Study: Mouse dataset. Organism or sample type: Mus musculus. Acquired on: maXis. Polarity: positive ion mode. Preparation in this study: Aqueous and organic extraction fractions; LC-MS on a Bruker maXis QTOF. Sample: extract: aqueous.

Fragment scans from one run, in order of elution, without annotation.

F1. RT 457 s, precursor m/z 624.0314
[393.9695,0.062]
[413.9805,0.027]
[415.9740,0.028]
[455.9868,0.031]
[475.9915,0.028]
[477.9859,0.043]
[540.0052,0.101]
[558.0185,0.045]
[622.0289,1.000]
[624.0280,0.028]

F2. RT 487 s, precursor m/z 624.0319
[331.9545,0.027]
[413.9748,0.021]
[415.9731,0.029]
[455.9886,0.034]
[475.9900,0.042]
[477.9911,0.052]
[540.0056,0.146]
[541.0105,0.024]
[558.0164,0.062]
[622.0292,1.000]
[624.0336,0.038]

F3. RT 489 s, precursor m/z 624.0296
[393.9686,0.030]
[415.9706,0.028]
[455.9828,0.028]
[475.9917,0.035]
[477.9887,0.047]
[540.0043,0.125]
[558.0134,0.058]
[622.0279,1.000]
[624.0307,0.021]

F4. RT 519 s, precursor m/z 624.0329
[331.9555,0.022]
[351.9598,0.020]
[393.9684,0.041]
[413.9768,0.032]
[415.9738,0.023]
[455.9864,0.038]
[475.9926,0.054]
[477.9932,0.053]
[540.0048,0.137]
[541.0081,0.032]
[558.0126,0.049]
[622.0300,1.000]
[624.0366,0.031]

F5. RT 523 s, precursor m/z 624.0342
[269.9372,0.022]
[331.9524,0.021]
[393.9709,0.037]
[413.9749,0.032]
[415.9739,0.030]
[455.9880,0.033]
[475.9934,0.040]
[477.9898,0.062]
[540.0062,0.156]
[541.0045,0.022]
[558.0187,0.043]
[622.0288,1.000]
[624.0324,0.048]

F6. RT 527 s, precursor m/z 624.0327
[290.9297,0.021]
[331.9535,0.025]
[393.9684,0.024]
[413.9764,0.021]
[415.9754,0.039]
[455.9841,0.026]
[475.9907,0.053]
[477.9913,0.057]
[540.0052,0.185]
[558.0196,0.061]
[622.0288,1.000]
[624.0339,0.033]

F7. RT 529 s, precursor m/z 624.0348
[393.9692,0.025]
[413.9815,0.027]
[415.9680,0.041]
[455.9885,0.034]
[457.9768,0.021]
[475.9940,0.031]
[477.9904,0.064]
[540.0075,0.121]
[541.0088,0.021]
[558.0135,0.053]
[622.0294,1.000]
[624.0361,0.024]

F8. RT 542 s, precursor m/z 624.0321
[289.9488,0.029]
[393.9701,0.026]
[475.9894,0.032]
[477.9903,0.063]
[540.0069,0.129]
[558.0174,0.053]
[622.0289,1.000]
[624.0312,0.028]

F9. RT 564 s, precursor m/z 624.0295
[269.9345,0.022]
[331.9512,0.020]
[373.9623,0.026]
[393.9747,0.027]
[413.9760,0.023]
[455.9878,0.028]
[475.9932,0.033]
[477.9914,0.069]
[540.0052,0.117]
[558.0176,0.044]
[622.0291,1.000]
[624.0280,0.021]

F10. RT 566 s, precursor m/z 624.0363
[289.9456,0.021]
[331.9576,0.022]
[393.9701,0.049]
[413.9747,0.033]
[455.9903,0.029]
[475.9930,0.049]
[477.9901,0.055]
[540.0045,0.101]
[541.0085,0.033]
[558.0143,0.034]
[622.0295,1.000]

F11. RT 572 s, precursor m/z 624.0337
[289.9422,0.024]
[331.9523,0.026]
[351.9580,0.024]
[393.9731,0.043]
[413.9747,0.024]
[414.9655,0.024]
[415.9715,0.025]
[455.9939,0.041]
[475.9891,0.046]
[477.9889,0.076]
[540.0054,0.193]
[541.0121,0.024]
[558.0150,0.065]
[622.0302,1.000]
[624.0292,0.031]

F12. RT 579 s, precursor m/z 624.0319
[393.9698,0.045]
[413.9784,0.022]
[415.9745,0.032]
[475.9886,0.024]
[477.9862,0.068]
[540.0050,0.139]
[541.0041,0.021]
[558.0150,0.053]
[622.0292,1.000]
[624.0322,0.041]

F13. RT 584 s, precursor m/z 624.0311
[331.9543,0.021]
[393.9701,0.050]
[413.9738,0.032]
[415.9734,0.035]
[455.9843,0.049]
[457.9795,0.021]
[475.9944,0.033]
[477.9877,0.055]
[540.0043,0.167]
[541.0125,0.024]
[558.0131,0.031]
[622.0284,1.000]
[624.0308,0.041]

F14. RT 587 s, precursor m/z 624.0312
[331.9534,0.020]
[393.9695,0.028]
[475.9940,0.039]
[477.9860,0.071]
[478.9835,0.020]
[540.0078,0.141]
[558.0137,0.044]
[622.0292,1.000]
[624.0297,0.036]

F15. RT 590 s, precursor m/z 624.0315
[331.9538,0.030]
[393.9702,0.044]
[475.9973,0.037]
[477.9903,0.055]
[540.0027,0.141]
[558.0178,0.039]
[622.0283,1.000]
[624.0338,0.044]

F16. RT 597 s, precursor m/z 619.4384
[247.9308,0.140]
[309.9561,0.114]
[331.9493,0.112]
[353.9604,0.105]
[373.9660,0.114]
[393.9714,0.270]
[413.9791,0.173]
[415.9757,0.244]
[416.9550,0.116]
[455.9839,0.227]
[458.9754,0.120]
[475.9938,0.257]
[477.9893,0.569]
[478.9843,0.112]
[540.0068,1.000]
[541.0009,0.161]
[558.0157,0.459]
[619.4352,0.322]

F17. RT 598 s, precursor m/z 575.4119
[130.9984,0.088]
[308.8543,0.081]
[330.8769,0.090]
[333.3795,0.090]
[337.2133,0.092]
[341.9296,0.085]
[342.0584,0.082]
[355.9182,0.093]
[386.8477,0.106]
[418.9557,0.088]
[443.3432,0.089]
[450.9224,0.083]
[458.5059,0.088]
[472.8893,0.086]
[476.5448,0.093]
[486.4229,0.086]
[538.7323,0.089]
[575.4112,1.000]

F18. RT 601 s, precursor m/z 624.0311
[393.9674,0.035]
[415.9717,0.032]
[455.9861,0.048]
[475.9953,0.035]
[477.9912,0.082]
[540.0067,0.147]
[558.0187,0.053]
[622.0302,1.000]
[624.0306,0.038]

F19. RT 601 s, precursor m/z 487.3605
[162.9202,0.100]
[212.9447,0.096]
[220.9323,0.117]
[284.9066,0.095]
[286.9561,0.098]
[335.0643,0.109]
[346.0011,0.109]
[349.9289,0.098]
[350.3758,0.114]
[353.3811,0.098]
[357.8510,0.101]
[359.2491,0.095]
[406.8001,0.093]
[418.8460,0.114]
[421.4364,0.124]
[425.4252,0.116]
[453.8350,0.104]
[487.3604,1.000]

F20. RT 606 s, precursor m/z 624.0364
[331.9545,0.035]
[351.9617,0.030]
[352.9484,0.020]
[373.9620,0.022]
[393.9684,0.054]
[413.9836,0.033]
[455.9901,0.045]
[475.9929,0.042]
[477.9853,0.049]
[540.0068,0.145]
[541.0107,0.031]
[558.0172,0.065]
[622.0287,1.000]
[624.0292,0.030]

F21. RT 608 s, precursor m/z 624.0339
[331.9514,0.025]
[393.9721,0.040]
[413.9777,0.038]
[415.9696,0.033]
[455.9889,0.031]
[475.9938,0.047]
[477.9859,0.056]
[540.0070,0.125]
[541.0013,0.027]
[558.0169,0.054]
[622.0286,1.000]
[624.0337,0.028]

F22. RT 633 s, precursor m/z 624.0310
[269.9344,0.022]
[351.9598,0.022]
[393.9717,0.043]
[413.9817,0.054]
[415.9738,0.038]
[455.9901,0.031]
[475.9897,0.046]
[477.9903,0.074]
[478.9883,0.032]
[540.0081,0.181]
[558.0149,0.042]
[622.0298,1.000]
[624.0392,0.038]

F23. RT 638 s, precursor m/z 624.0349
[289.9448,0.024]
[331.9527,0.035]
[393.9731,0.028]
[415.9726,0.025]
[455.9873,0.047]
[475.9971,0.038]
[477.9897,0.071]
[540.0044,0.160]
[541.0066,0.032]
[558.0150,0.057]
[622.0286,1.000]
[624.0286,0.042]

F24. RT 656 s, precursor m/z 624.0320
[331.9487,0.021]
[373.9598,0.025]
[393.9680,0.020]
[455.9885,0.027]
[475.9929,0.030]
[477.9902,0.037]
[540.0051,0.139]
[541.0078,0.034]
[558.0135,0.068]
[622.0289,1.000]

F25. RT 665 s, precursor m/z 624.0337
[125.9911,0.021]
[289.9480,0.022]
[292.9243,0.021]
[393.9716,0.044]
[413.9699,0.031]
[455.9846,0.032]
[475.9929,0.050]
[477.9939,0.078]
[478.9893,0.024]
[540.0073,0.102]
[541.0024,0.035]
[558.0158,0.058]
[622.0293,1.000]
[624.0350,0.027]

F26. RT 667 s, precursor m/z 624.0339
[290.9265,0.023]
[291.9406,0.033]
[331.9574,0.061]
[351.9596,0.020]
[393.9671,0.053]
[413.9733,0.031]
[415.9671,0.029]
[455.9875,0.041]
[456.9908,0.026]
[475.9926,0.062]
[477.9886,0.053]
[540.0070,0.172]
[558.0204,0.049]
[622.0295,1.000]
[624.0348,0.035]

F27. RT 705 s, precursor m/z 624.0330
[331.9588,0.020]
[393.9697,0.026]
[413.9768,0.023]
[415.9697,0.028]
[475.9919,0.027]
[477.9906,0.061]
[540.0051,0.141]
[541.0178,0.028]
[558.0156,0.077]
[622.0285,1.000]
[624.0345,0.033]

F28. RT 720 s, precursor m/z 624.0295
[245.9382,0.021]
[289.9440,0.023]
[331.9561,0.022]
[393.9736,0.081]
[413.9744,0.037]
[415.9731,0.037]
[455.9818,0.064]
[475.9924,0.021]
[477.9892,0.075]
[478.9847,0.020]
[540.0077,0.138]
[541.0115,0.031]
[558.0179,0.046]
[622.0284,1.000]
[624.0350,0.038]

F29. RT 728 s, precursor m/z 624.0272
[289.9438,0.021]
[351.9569,0.031]
[373.9747,0.031]
[393.9731,0.038]
[413.9777,0.029]
[415.9670,0.026]
[455.9881,0.026]
[477.9888,0.047]
[540.0074,0.142]
[541.0078,0.029]
[558.0160,0.042]
[622.0287,1.000]
[624.0287,0.040]

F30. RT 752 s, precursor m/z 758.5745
[123.0445,0.108]
[146.9785,0.073]
[156.9802,0.085]
[184.0719,1.000]
[185.0820,0.159]
[186.0716,0.072]
[266.0056,0.078]
[285.0746,0.072]
[338.2742,0.067]
[346.7900,0.067]
[361.2285,0.066]
[396.1530,0.085]
[404.8636,0.070]
[406.8764,0.072]
[449.1916,0.083]
[483.1236,0.088]
[542.7033,0.070]
[756.8625,0.072]

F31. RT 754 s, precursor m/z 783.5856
[134.9976,0.087]
[184.0743,1.000]
[185.0737,0.181]
[186.0809,0.077]
[270.8864,0.087]
[330.9600,0.076]
[396.8660,0.090]
[398.7833,0.080]
[408.1134,0.095]
[498.1419,0.084]
[503.4954,0.084]
[559.7857,0.090]
[600.7745,0.099]
[631.6745,0.090]
[645.6616,0.074]
[662.9445,0.093]
[780.5328,0.098]
[781.6031,0.076]

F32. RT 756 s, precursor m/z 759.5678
[111.0193,0.139]
[125.0040,0.107]
[184.0726,1.000]
[185.0699,0.157]
[244.1604,0.094]
[377.0267,0.097]
[382.8148,0.080]
[384.7483,0.101]
[468.6960,0.119]
[490.9453,0.097]
[495.8346,0.112]
[509.7443,0.082]
[564.8353,0.082]
[658.5703,0.102]
[658.9687,0.122]
[675.9515,0.082]
[757.5005,0.099]
[758.0118,0.089]

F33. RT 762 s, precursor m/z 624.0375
[353.9526,0.029]
[393.9707,0.021]
[455.9857,0.022]
[475.9914,0.036]
[477.9901,0.052]
[478.9844,0.020]
[540.0049,0.121]
[541.0111,0.034]
[558.0235,0.053]
[622.0291,1.000]

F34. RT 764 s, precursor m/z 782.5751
[178.9895,0.055]
[184.0730,1.000]
[184.1139,0.058]
[185.0750,0.095]
[256.8509,0.062]
[310.9177,0.075]
[375.8185,0.063]
[385.2719,0.054]
[393.2984,0.056]
[413.2762,0.059]
[447.7079,0.054]
[500.7308,0.079]
[510.6843,0.055]
[549.5400,0.061]
[573.7202,0.058]
[661.9255,0.057]
[739.5349,0.075]
[780.5494,0.069]

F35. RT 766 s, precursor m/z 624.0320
[331.9525,0.024]
[393.9702,0.054]
[455.9862,0.030]
[475.9922,0.024]
[477.9893,0.044]
[540.0036,0.135]
[558.0175,0.044]
[622.0295,1.000]
[624.0293,0.028]

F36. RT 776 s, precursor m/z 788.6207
[184.0725,1.000]
[185.0775,0.127]
[303.9770,0.049]
[308.2984,0.052]
[318.7715,0.048]
[520.6266,0.049]
[524.3763,0.073]
[565.1620,0.050]
[599.3024,0.053]
[604.5267,0.053]
[605.5483,0.135]
[606.5607,0.118]
[607.5548,0.088]
[608.9193,0.048]
[743.4258,0.048]
[786.5919,0.074]
[787.0466,0.051]
[788.6144,0.171]

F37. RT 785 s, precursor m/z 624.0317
[290.9236,0.030]
[333.9559,0.032]
[393.9704,0.021]
[413.9767,0.032]
[455.9883,0.047]
[475.9855,0.032]
[477.9894,0.042]
[540.0069,0.154]
[541.0101,0.036]
[558.0119,0.067]
[622.0305,1.000]
[624.0356,0.023]

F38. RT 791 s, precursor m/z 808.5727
[146.9822,0.100]
[158.9611,0.066]
[166.0570,0.064]
[183.0674,0.065]
[184.0733,1.000]
[185.0779,0.168]
[300.9378,0.066]
[326.7805,0.066]
[339.2884,0.065]
[361.2733,0.066]
[376.9687,0.083]
[448.3351,0.070]
[564.5372,0.064]
[623.5105,0.095]
[664.9904,0.066]
[669.6215,0.109]
[806.5513,0.096]
[808.5806,0.151]

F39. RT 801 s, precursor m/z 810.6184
[120.9670,0.047]
[155.0064,0.063]
[166.0648,0.052]
[184.0733,1.000]
[185.0742,0.054]
[205.1895,0.049]
[207.9975,0.104]
[224.1326,0.060]
[247.0925,0.050]
[252.8761,0.048]
[314.2711,0.049]
[429.2881,0.058]
[486.6949,0.049]
[596.9659,0.046]
[627.5357,0.124]
[669.6229,0.106]
[750.5828,0.058]
[808.5701,0.062]

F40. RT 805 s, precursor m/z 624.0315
[331.9520,0.023]
[393.9704,0.038]
[413.9773,0.030]
[415.9721,0.024]
[455.9851,0.024]
[475.9879,0.043]
[477.9873,0.062]
[540.0032,0.109]
[558.0119,0.037]
[622.0286,1.000]

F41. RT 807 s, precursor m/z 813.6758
[95.1176,0.079]
[113.0013,0.068]
[124.9969,0.070]
[184.0732,1.000]
[185.0773,0.061]
[207.9951,0.120]
[242.8436,0.061]
[269.2415,0.071]
[284.8189,0.066]
[306.8218,0.061]
[310.8685,0.076]
[525.6516,0.068]
[606.5380,0.070]
[660.6198,0.071]
[673.5009,0.073]
[707.3591,0.080]
[762.5334,0.077]
[771.4957,0.107]

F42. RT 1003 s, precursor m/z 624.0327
[393.9682,0.030]
[455.9844,0.023]
[475.9929,0.039]
[477.9888,0.061]
[540.0057,0.112]
[558.0113,0.053]
[622.0290,1.000]
[624.0367,0.034]

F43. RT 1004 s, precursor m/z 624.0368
[393.9692,0.042]
[415.9740,0.024]
[455.9860,0.033]
[475.9910,0.023]
[477.9917,0.053]
[540.0043,0.117]
[541.0122,0.020]
[558.0141,0.055]
[622.0291,1.000]
[624.0280,0.044]

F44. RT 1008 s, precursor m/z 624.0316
[331.9544,0.024]
[393.9698,0.040]
[413.9755,0.034]
[415.9721,0.030]
[455.9867,0.028]
[475.9906,0.043]
[477.9881,0.054]
[540.0063,0.140]
[541.0085,0.024]
[558.0181,0.059]
[622.0289,1.000]
[624.0319,0.023]

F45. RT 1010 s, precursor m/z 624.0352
[393.9673,0.024]
[415.9720,0.022]
[455.9846,0.038]
[475.9927,0.025]
[477.9898,0.051]
[540.0048,0.111]
[541.0082,0.021]
[558.0152,0.054]
[622.0283,1.000]
[624.0322,0.033]
